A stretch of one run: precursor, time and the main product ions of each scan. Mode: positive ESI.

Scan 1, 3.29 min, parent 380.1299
++++ [60-100%]: [137.0365, 151.0534, 189.0713, 287.1159, 291.0900, 323.1171]
+++ [25-60%]: [171.0356, 263.0940, 285.1003, 331.1430]

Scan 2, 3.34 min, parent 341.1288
++++ [60-100%]: [137.0363]
+++ [25-60%]: [151.0171, 189.0724]
++ [5-25%]: [122.0113, 129.0453, 151.0532, 157.0433, 174.0475, 217.0334, 341.1306]

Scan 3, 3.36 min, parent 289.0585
++++ [60-100%]: [152.9964, 163.0181]
++ [5-25%]: [135.0207, 145.0053, 289.0583]
+ [0-5%]: [117.0088, 123.0188, 153.9989, 164.0203, 179.0159]

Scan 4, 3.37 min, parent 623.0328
++++ [60-100%]: [540.0033, 623.0326]
+++ [25-60%]: [477.9861]
++ [5-25%]: [331.9423, 393.9641, 413.9697, 415.9658, 455.9832, 475.9885, 558.0138]

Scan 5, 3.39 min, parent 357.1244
++++ [60-100%]: [137.0362, 151.0170]
+++ [25-60%]: [174.0469, 175.0540, 189.0723]
++ [5-25%]: [129.0460, 147.0222, 149.0370, 157.0434, 187.0567]

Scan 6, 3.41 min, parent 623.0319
++++ [60-100%]: [540.0035, 623.0314]
+++ [25-60%]: [477.9845]
++ [5-25%]: [393.9641, 413.9702, 415.9678, 455.9812, 475.9883, 541.0088, 558.0145]

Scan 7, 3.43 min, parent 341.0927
++++ [60-100%]: [137.0367]
+++ [25-60%]: [147.0215, 175.0542]
++ [5-25%]: [103.0262, 131.0251, 151.0532, 186.0940, 201.0355, 265.0734, 279.0862]

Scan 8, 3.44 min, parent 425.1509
++++ [60-100%]: [137.0363, 425.1499]
++ [5-25%]: [98.9477, 151.0530, 189.0714, 201.0733, 219.0840, 220.0881, 221.0917, 271.0827]

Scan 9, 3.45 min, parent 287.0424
++++ [60-100%]: [287.0424]
++ [5-25%]: [137.0359, 152.9962, 229.0809]
+ [0-5%]: [130.9787, 135.0216, 154.0008, 157.0811, 161.0018, 241.0318]

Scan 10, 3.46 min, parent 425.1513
++++ [60-100%]: [425.1526]
+++ [25-60%]: [137.0365]
++ [5-25%]: [147.0208, 189.0711, 197.1106, 205.0698, 219.0873, 220.0878, 299.0814, 423.2297]

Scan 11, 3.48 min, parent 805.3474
++++ [60-100%]: [219.0849, 261.0976]
+++ [25-60%]: [137.0364, 425.1504]
++ [5-25%]: [147.0241, 163.0562, 262.1021, 389.1867, 397.1150, 398.1232]

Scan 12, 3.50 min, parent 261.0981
++++ [60-100%]: [158.0510, 174.0472, 186.0487, 189.0721, 201.0730]
+++ [25-60%]: [129.0456, 141.0469, 157.0428, 159.0586, 219.0857]

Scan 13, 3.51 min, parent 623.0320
++++ [60-100%]: [540.0030, 623.0312]
+++ [25-60%]: [477.9852, 558.0148]
++ [5-25%]: [393.9635, 413.9708, 415.9661, 455.9835, 475.9913, 541.0071]

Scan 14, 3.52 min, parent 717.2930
++++ [60-100%]: [175.0556]
+++ [25-60%]: [137.0362]
++ [5-25%]: [176.0588, 187.0563, 189.0720, 205.0681, 235.0804, 341.1280, 355.0368, 356.0399]

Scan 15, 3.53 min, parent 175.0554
++++ [60-100%]: [115.0287, 160.0303]
+++ [25-60%]: [131.0248, 132.0328]
++ [5-25%]: [103.0270, 116.0344, 117.0436, 143.0257, 144.0347, 175.0549]

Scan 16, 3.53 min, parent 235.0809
++++ [60-100%]: [160.0308, 175.0555]
+++ [25-60%]: [115.0290, 187.0564]
++ [5-25%]: [143.0271, 144.0344, 145.0401, 161.0341, 172.0317, 176.0598]

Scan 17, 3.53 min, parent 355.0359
++++ [60-100%]: [355.0355]
+++ [25-60%]: [137.0361]
++ [5-25%]: [204.9969, 219.0635, 247.0610, 261.0760, 281.0329, 289.0730, 307.0849, 309.0279]

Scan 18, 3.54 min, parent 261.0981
++++ [60-100%]: [158.0510, 174.0474, 186.0485, 189.0719, 201.0731]
+++ [25-60%]: [129.0456, 131.0615, 141.0467, 169.0446, 219.0846]

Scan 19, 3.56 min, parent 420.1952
++++ [60-100%]: [261.0979]
+++ [25-60%]: [201.0732, 219.0858]
++ [5-25%]: [131.0262, 137.0363, 175.0569, 189.0723, 202.0762, 220.0877, 262.1014]

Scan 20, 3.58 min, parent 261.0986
++++ [60-100%]: [174.0475, 186.0479, 189.0712, 201.0727]
+++ [25-60%]: [131.0626, 137.0365, 141.0467, 157.0438, 158.0508, 219.0857]

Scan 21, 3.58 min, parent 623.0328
++++ [60-100%]: [540.0038, 623.0316]
+++ [25-60%]: [477.9854, 558.0146]
++ [5-25%]: [137.0359, 393.9630, 413.9691, 415.9662, 455.9837, 475.9894]

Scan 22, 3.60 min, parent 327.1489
++++ [60-100%]: [137.0362]
+++ [25-60%]: [163.0544]
++ [5-25%]: [103.0269, 122.0114, 131.0254, 133.0415, 135.0573, 138.0397, 145.0426, 151.0533]

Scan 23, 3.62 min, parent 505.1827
++++ [60-100%]: [137.0366]
+++ [25-60%]: [147.0215]
++ [5-25%]: [131.0249, 138.0398, 161.0381, 175.0564, 291.0893, 323.1159]
+ [0-5%]: [151.0176, 157.0431]

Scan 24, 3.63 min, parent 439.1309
++++ [60-100%]: [439.1306]
+++ [25-60%]: [151.0175]
++ [5-25%]: [137.0358, 152.0197, 175.0550, 205.0696, 267.0072, 287.0455]
+ [0-5%]: [248.9934, 313.0605]

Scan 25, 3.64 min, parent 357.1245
++++ [60-100%]: [137.0361]
+++ [25-60%]: [151.0174]
++ [5-25%]: [129.0459, 131.0242, 147.0216, 163.0190, 175.0555, 187.0570, 200.1103, 291.0881]

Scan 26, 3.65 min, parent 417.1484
++++ [60-100%]: [151.0170]
+++ [25-60%]: [137.0364]
++ [5-25%]: [81.0040, 129.0454, 152.0208, 157.0437, 203.0521]
+ [0-5%]: [138.0396, 189.0713, 205.0660]

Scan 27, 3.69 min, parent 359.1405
++++ [60-100%]: [137.0363, 147.0217]
+++ [25-60%]: [151.0168, 163.0175]
++ [5-25%]: [119.0243, 131.0249, 135.0195, 138.0407, 179.0517, 187.0543]

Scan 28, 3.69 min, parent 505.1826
++++ [60-100%]: [137.0363]
++ [5-25%]: [131.0246, 138.0407, 147.0217, 163.0178, 175.0554, 291.0893, 323.1172]
+ [0-5%]: [145.0425, 161.0379]

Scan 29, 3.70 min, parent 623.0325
++++ [60-100%]: [540.0032, 623.0324]
+++ [25-60%]: [477.9850, 558.0142, 621.2306]
++ [5-25%]: [137.0360, 393.9648, 413.9718, 455.9829, 475.9898]

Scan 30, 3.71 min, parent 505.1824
++++ [60-100%]: [137.0363]
++ [5-25%]: [138.0398, 147.0215, 175.0552, 291.0893, 323.1167]
+ [0-5%]: [122.0112, 145.0424, 177.0708, 217.0692]

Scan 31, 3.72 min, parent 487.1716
++++ [60-100%]: [137.0365]
++ [5-25%]: [131.0256, 133.0403, 138.0399, 145.0424, 147.0212, 175.0553, 235.0602, 254.0791, 259.0834]

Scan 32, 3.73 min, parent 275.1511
++++ [60-100%]: [107.0229, 147.0580]
+++ [25-60%]: [109.0745, 121.0396, 133.0406, 159.0589]
++ [5-25%]: [95.0578, 121.0767, 173.0765, 229.1426]

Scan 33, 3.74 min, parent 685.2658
++++ [60-100%]: [137.0363, 163.0179]
++ [5-25%]: [131.0258, 138.0401, 147.0214, 164.0223, 175.0554, 259.0824, 297.0998, 487.2061]

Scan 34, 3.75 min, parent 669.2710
++++ [60-100%]: [137.0363, 147.0217]
++ [5-25%]: [131.0249, 138.0396, 148.0249, 163.0541, 175.0560, 259.0822, 297.0999, 487.2090]

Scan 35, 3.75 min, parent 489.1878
++++ [60-100%]: [137.0365]
+++ [25-60%]: [147.0216, 259.0827]
++ [5-25%]: [131.0250, 133.0411, 138.0396, 145.0419, 175.0550, 291.0891, 323.1167]

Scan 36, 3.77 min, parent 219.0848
++++ [60-100%]: [174.0472]
+++ [25-60%]: [129.0455, 131.0614, 141.0471, 157.0431, 158.0503, 189.0724]
++ [5-25%]: [128.0380, 145.0421, 186.0488]

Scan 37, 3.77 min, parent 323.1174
++++ [60-100%]: [248.0690, 291.0898, 323.1183]
+++ [25-60%]: [147.0224, 203.0682, 231.0645, 263.0930, 276.0659, 293.0685, 308.0938]

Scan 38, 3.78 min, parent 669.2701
++++ [60-100%]: [137.0361, 147.0215]
+++ [25-60%]: [283.0844]
++ [5-25%]: [119.0238, 148.0252, 163.0182, 175.0548, 259.0832, 297.1009, 325.1323]

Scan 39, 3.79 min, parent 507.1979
++++ [60-100%]: [147.0216, 219.0849]
+++ [25-60%]: [137.0363]
++ [5-25%]: [119.0238, 148.0249, 175.0554, 189.0723, 201.0733, 220.0883, 283.0844]

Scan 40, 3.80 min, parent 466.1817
++++ [60-100%]: [137.0364, 219.0849]
++ [5-25%]: [124.0144, 138.0403, 175.0547, 189.0719, 201.0726, 220.0884, 235.0112, 399.1053]

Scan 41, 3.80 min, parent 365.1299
++++ [60-100%]: [147.0215]
++ [5-25%]: [91.0254, 119.0245, 148.0252, 201.0724]
+ [0-5%]: [120.0274, 137.0344, 163.0568, 177.0340, 187.0577]

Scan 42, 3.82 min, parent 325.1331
++++ [60-100%]: [283.0835]
+++ [25-60%]: [137.0360, 201.0729, 265.0723, 268.0597, 297.0996]
++ [5-25%]: [175.0554, 237.0761, 270.0760, 293.1056]

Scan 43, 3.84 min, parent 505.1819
++++ [60-100%]: [131.0251, 137.0362, 283.0842]
+++ [25-60%]: [147.0218, 163.0179, 205.0312]
++ [5-25%]: [163.0544, 175.0553, 189.0722, 219.0846]

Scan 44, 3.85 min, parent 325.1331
++++ [60-100%]: [151.0175]
+++ [25-60%]: [137.0366]
++ [5-25%]: [201.0391, 203.0672, 248.0684, 265.0714, 277.0737, 283.0850, 291.0886, 323.1165]

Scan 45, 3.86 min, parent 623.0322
++++ [60-100%]: [540.0035, 623.0320]
+++ [25-60%]: [477.9858, 558.0148]
++ [5-25%]: [137.0364, 393.9637, 413.9703, 415.9662, 455.9816, 475.9892]

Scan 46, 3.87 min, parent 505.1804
++++ [60-100%]: [137.0362, 147.0215]
++ [5-25%]: [119.0243, 138.0396, 148.0247, 151.0170, 161.0384, 217.0330, 323.0808, 341.0929]

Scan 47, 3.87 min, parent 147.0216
++++ [60-100%]: [91.0258]
+++ [25-60%]: [119.0234]
++ [5-25%]: [65.0080, 123.9904, 128.0282, 145.0540]
+ [0-5%]: [80.9628, 117.0399, 120.0254, 129.0208]

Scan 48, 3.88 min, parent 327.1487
++++ [60-100%]: [137.0367]
++ [5-25%]: [131.0246, 151.0161, 163.0544, 189.0746, 201.0732, 237.0759, 268.0585, 283.0827, 297.1021]

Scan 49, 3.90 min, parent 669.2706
++++ [60-100%]: [137.0363, 147.0217]
++ [5-25%]: [119.0238, 138.0400, 148.0254, 175.0554, 259.0816, 297.1006, 363.1495, 487.2076]

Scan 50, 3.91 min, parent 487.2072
++++ [60-100%]: [137.0363]
+++ [25-60%]: [259.0820]
++ [5-25%]: [131.0249, 138.0406, 145.0419, 147.0213, 175.0548, 187.0572, 201.0740]
+ [0-5%]: [260.0844]

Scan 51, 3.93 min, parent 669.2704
++++ [60-100%]: [137.0362, 147.0215]
++ [5-25%]: [131.0255, 138.0393, 148.0243, 175.0547, 219.0844, 259.0812, 283.0840, 297.1010]

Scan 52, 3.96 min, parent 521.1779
++++ [60-100%]: [137.0365, 147.0213]
+++ [25-60%]: [151.0169, 163.0180]
++ [5-25%]: [119.0241, 131.0249, 163.0539, 175.0545, 191.0149, 219.0841]

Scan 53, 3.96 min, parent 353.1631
++++ [60-100%]: [353.1639]
+++ [25-60%]: [159.0951, 173.1124, 201.1084]
++ [5-25%]: [131.0613, 133.0751, 137.0367, 147.0930, 151.0185, 287.1907]

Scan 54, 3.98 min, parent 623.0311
++++ [60-100%]: [540.0043, 623.0315]
+++ [25-60%]: [477.9854, 558.0138]
++ [5-25%]: [137.0366, 393.9639, 413.9719, 455.9842, 475.9903, 541.0073]

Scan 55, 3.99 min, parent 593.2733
++++ [60-100%]: [137.0363]
+++ [25-60%]: [263.1105]
++ [5-25%]: [131.0249, 138.0407, 147.0213, 163.0549, 175.0545, 259.0842, 353.1617, 355.1785]

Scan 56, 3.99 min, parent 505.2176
++++ [60-100%]: [147.0213]
+++ [25-60%]: [137.0364, 175.0555]
++ [5-25%]: [119.0243, 131.0251, 145.0424, 148.0248, 163.0549, 263.1111, 343.1440]

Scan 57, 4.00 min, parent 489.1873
++++ [60-100%]: [283.0839]
+++ [25-60%]: [131.0252, 147.0216]
++ [5-25%]: [137.0364, 163.0543, 201.0732, 284.0875, 293.1053, 297.1006, 325.1330]

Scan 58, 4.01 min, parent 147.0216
++++ [60-100%]: [91.0262]
+++ [25-60%]: [128.0241]
++ [5-25%]: [65.0070, 73.9837, 115.0284, 117.0365, 119.0218, 129.0212, 129.0434, 145.0545]

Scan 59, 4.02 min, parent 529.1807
++++ [60-100%]: [131.0247, 529.1800]
+++ [25-60%]: [163.0536]
++ [5-25%]: [132.0287, 137.0370, 185.0390, 257.0186, 383.0753, 467.1760, 485.1914]

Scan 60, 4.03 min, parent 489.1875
++++ [60-100%]: [131.0250, 137.0362, 283.0838]
+++ [25-60%]: [147.0215]
++ [5-25%]: [145.0417, 163.0544, 175.0559, 284.0874, 297.0999, 325.1332]

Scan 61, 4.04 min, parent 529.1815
++++ [60-100%]: [137.0369, 275.0764, 372.2077, 469.1750]
+++ [25-60%]: [86.0677, 131.0244, 147.0212, 253.0251, 350.0723, 368.0829]

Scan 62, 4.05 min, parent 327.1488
++++ [60-100%]: [137.0362]
++ [5-25%]: [121.0393, 131.0249, 133.0412, 138.0401, 145.0420, 151.0537, 157.0437, 163.0544, 175.0551]

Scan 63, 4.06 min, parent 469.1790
++++ [60-100%]: [137.0367, 469.1781]
++ [5-25%]: [131.0256, 138.0397, 163.0541, 189.0702, 203.0870, 368.0871, 386.0966, 409.1544]

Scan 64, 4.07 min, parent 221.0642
++++ [60-100%]: [163.0184, 174.0469, 178.0420, 191.0150, 206.0396]
+++ [25-60%]: [107.0229, 129.0454, 135.0201, 141.0467, 158.0508]

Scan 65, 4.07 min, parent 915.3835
++++ [60-100%]: [469.1792, 471.1943]
++ [5-25%]: [467.1639, 470.1823, 472.1987]
+ [0-5%]: [137.0368, 468.1657, 473.2031]

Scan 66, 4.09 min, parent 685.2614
++++ [60-100%]: [137.0367, 147.0215, 163.0178]
++ [5-25%]: [148.0250, 151.0160, 164.0211, 175.0554, 219.0851, 259.0815, 323.1194]

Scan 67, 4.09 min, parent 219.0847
++++ [60-100%]: [174.0469]
+++ [25-60%]: [129.0459, 141.0471, 145.0415, 158.0508, 189.0715]
++ [5-25%]: [131.0627, 157.0440, 186.0479, 201.0720]

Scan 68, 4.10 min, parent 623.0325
++++ [60-100%]: [540.0038, 623.0317]
+++ [25-60%]: [477.9854, 558.0142]
++ [5-25%]: [137.0363, 147.0213, 393.9640, 415.9646, 455.9831, 475.9893]

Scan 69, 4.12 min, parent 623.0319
++++ [60-100%]: [540.0037, 623.0319]
+++ [25-60%]: [477.9849, 558.0157]
++ [5-25%]: [137.0361, 393.9634, 413.9710, 415.9657, 455.9825, 475.9899]

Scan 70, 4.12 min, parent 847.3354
++++ [60-100%]: [137.0359, 175.0557]
+++ [25-60%]: [131.0254, 147.0211, 163.0179, 163.0541, 219.0851]
++ [5-25%]: [151.0164, 176.0585, 259.0823]

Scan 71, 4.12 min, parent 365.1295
++++ [60-100%]: [147.0216]
++ [5-25%]: [119.0239, 148.0249]
+ [0-5%]: [91.0255, 120.0257, 201.0741, 363.2425]

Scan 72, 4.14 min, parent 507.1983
++++ [60-100%]: [147.0215, 219.0849]
++ [5-25%]: [119.0237, 137.0362, 148.0251, 189.0721, 201.0730, 220.0886]
+ [0-5%]: [151.0536, 159.0588]

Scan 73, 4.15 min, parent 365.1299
++++ [60-100%]: [147.0217]
+++ [25-60%]: [119.0237, 363.2416]
++ [5-25%]: [91.0268, 148.0251, 201.0726]
+ [0-5%]: [137.0368, 145.0416, 173.1102, 261.1365]

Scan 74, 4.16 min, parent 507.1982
++++ [60-100%]: [147.0214, 219.0850]
+++ [25-60%]: [137.0362, 283.0833]
++ [5-25%]: [131.0248, 163.0181, 163.0545, 189.0716, 201.0737, 325.1323]

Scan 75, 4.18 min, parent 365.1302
++++ [60-100%]: [363.2418]
+++ [25-60%]: [147.0221]
++ [5-25%]: [117.0456, 119.0247, 137.0374, 145.0416, 149.0770, 173.0382, 173.1131, 187.0531]

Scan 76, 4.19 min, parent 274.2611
++++ [60-100%]: [274.2610]
++ [5-25%]: [88.0471, 106.0596, 256.2492]
+ [0-5%]: [70.0338, 71.0564, 102.0642, 212.2190, 230.2319, 257.2517]

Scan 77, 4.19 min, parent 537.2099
++++ [60-100%]: [177.0351]
+++ [25-60%]: [145.0057, 219.0848]
++ [5-25%]: [131.0243, 137.0357, 146.0101, 178.0373, 189.0716]
+ [0-5%]: [149.0377, 220.0880]

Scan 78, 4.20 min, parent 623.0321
++++ [60-100%]: [540.0038, 623.0320]
+++ [25-60%]: [477.9860, 558.0149]
++ [5-25%]: [137.0361, 393.9628, 413.9701, 455.9824, 475.9906, 541.0065]

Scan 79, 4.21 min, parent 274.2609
++++ [60-100%]: [274.2608]
++ [5-25%]: [88.0468, 102.0648, 106.0597, 256.2482]
+ [0-5%]: [70.0344, 105.0435, 117.0457, 231.0564, 249.0643]

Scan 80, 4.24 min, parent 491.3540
++++ [60-100%]: [137.0361]
+++ [25-60%]: [131.0251, 133.0777, 147.0942, 283.0826, 359.2859]
++ [5-25%]: [119.0592, 147.0220, 341.2745, 377.2955]

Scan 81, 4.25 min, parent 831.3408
++++ [60-100%]: [137.0363, 147.0217, 175.0555]
+++ [25-60%]: [131.0252]
++ [5-25%]: [151.0167, 163.0546, 259.0835, 283.0832, 323.1181, 325.1319]

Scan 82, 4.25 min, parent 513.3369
++++ [60-100%]: [513.3365]
+++ [25-60%]: [453.3134]
++ [5-25%]: [137.0361, 358.2279, 454.3169]
+ [0-5%]: [131.0252, 175.0562, 455.3143, 511.2647, 511.3059]

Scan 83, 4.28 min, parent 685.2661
++++ [60-100%]: [137.0358, 163.0184]
+++ [25-60%]: [147.0215, 151.0163, 175.0560]
++ [5-25%]: [131.0249, 138.0392, 163.0549, 317.2014, 357.1950]

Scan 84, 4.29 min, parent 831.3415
++++ [60-100%]: [137.0361, 147.0218, 175.0551]
+++ [25-60%]: [131.0252, 163.0540]
++ [5-25%]: [151.0175, 259.0820, 283.0836, 297.1004, 357.1958]

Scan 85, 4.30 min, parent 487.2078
++++ [60-100%]: [137.0363]
+++ [25-60%]: [175.0554, 187.0565]
++ [5-25%]: [131.0255, 138.0401, 147.0215, 151.0539, 283.0837, 297.1006]
+ [0-5%]: [225.0746]

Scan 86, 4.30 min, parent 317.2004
++++ [60-100%]: [149.0739]
+++ [25-60%]: [131.0612, 145.0789, 147.0939, 159.0947, 211.1288, 253.1813, 271.1919, 315.1847, 317.1995]

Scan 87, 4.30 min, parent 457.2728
++++ [60-100%]: [137.0363, 457.2725]
++ [5-25%]: [138.0396, 217.0328, 269.0664, 295.0847, 323.0797, 341.0928]
+ [0-5%]: [131.0254, 291.0912]

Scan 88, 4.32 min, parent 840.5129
++++ [60-100%]: [280.1531, 298.1647, 505.2987]
+++ [25-60%]: [167.0609, 185.0733, 392.2107, 397.2375, 484.2724, 615.3709, 622.3805]

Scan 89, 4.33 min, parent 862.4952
++++ [60-100%]: [862.4952]
++ [5-25%]: [749.4069]
+ [0-5%]: [131.0247, 137.0364, 147.0218, 175.0552, 323.1169, 637.3553, 750.4094, 844.4845]

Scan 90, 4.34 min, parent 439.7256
++++ [60-100%]: [316.6591, 383.1814]
+++ [25-60%]: [317.1609, 339.6627, 374.1760, 383.6822, 439.7249]
++ [5-25%]: [137.0369, 147.0220, 299.1895]

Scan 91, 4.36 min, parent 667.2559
++++ [60-100%]: [335.2094, 355.1788, 369.1869]
+++ [25-60%]: [137.0363, 351.1751, 357.1928, 370.1894]
++ [5-25%]: [336.2136, 337.1676, 356.1826]

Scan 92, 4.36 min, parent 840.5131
++++ [60-100%]: [335.2092]
+++ [25-60%]: [131.0251, 280.1538, 298.1646, 369.1884, 397.2350, 505.2996, 529.1813, 615.3683]
++ [5-25%]: [137.0374]

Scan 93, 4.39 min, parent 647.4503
++++ [60-100%]: [335.2095]
+++ [25-60%]: [137.0359, 147.0219]
++ [5-25%]: [131.0259, 163.0543, 175.0533, 219.0850, 317.2016, 323.1199, 336.2130]

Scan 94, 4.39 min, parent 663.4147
++++ [60-100%]: [137.0356]
+++ [25-60%]: [147.0211, 163.0186, 175.0558, 335.2083]
++ [5-25%]: [131.0258, 163.0538, 187.0559, 333.1962, 487.2049]

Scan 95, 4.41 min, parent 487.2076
++++ [60-100%]: [137.0364]
+++ [25-60%]: [175.0553, 187.0568, 283.0839]
++ [5-25%]: [131.0252, 138.0397, 147.0220, 151.0529, 225.0756, 297.0998]

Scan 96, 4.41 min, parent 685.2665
++++ [60-100%]: [137.0363]
+++ [25-60%]: [163.0181]
++ [5-25%]: [138.0393, 151.0171, 153.0321, 164.0214, 175.0547, 203.0891, 259.0831, 505.2179]

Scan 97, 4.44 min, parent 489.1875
++++ [60-100%]: [131.0251, 283.0842]
+++ [25-60%]: [137.0365, 147.0212]
++ [5-25%]: [163.0544, 175.0555, 201.0726, 284.0870, 297.1008, 325.1328]

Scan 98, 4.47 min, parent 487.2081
++++ [60-100%]: [137.0362]
+++ [25-60%]: [175.0553, 187.0563, 283.0839]
++ [5-25%]: [131.0251, 138.0398, 147.0215, 201.0729, 297.1004, 325.1324]

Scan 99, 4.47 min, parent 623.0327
++++ [60-100%]: [131.0250, 540.0035, 623.0316]
+++ [25-60%]: [137.0361, 163.0545, 477.9841]
++ [5-25%]: [103.0275, 393.9637, 455.9830, 558.0133]

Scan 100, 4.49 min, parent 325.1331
++++ [60-100%]: [283.0836]
+++ [25-60%]: [268.0599]
++ [5-25%]: [137.0355, 175.0554, 201.0746, 265.0728, 270.0773, 284.0881, 293.1046, 297.0997]

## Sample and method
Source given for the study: Several mushrooms species
Acquired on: impact HD
Extract: methanol
Material: mushroom fruiting body tissue
Setting: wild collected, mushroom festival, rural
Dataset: Mount Pisgah Mushrooms 2019 Samples
Tags: Mushrooms, Mount Pisgah
MassIVE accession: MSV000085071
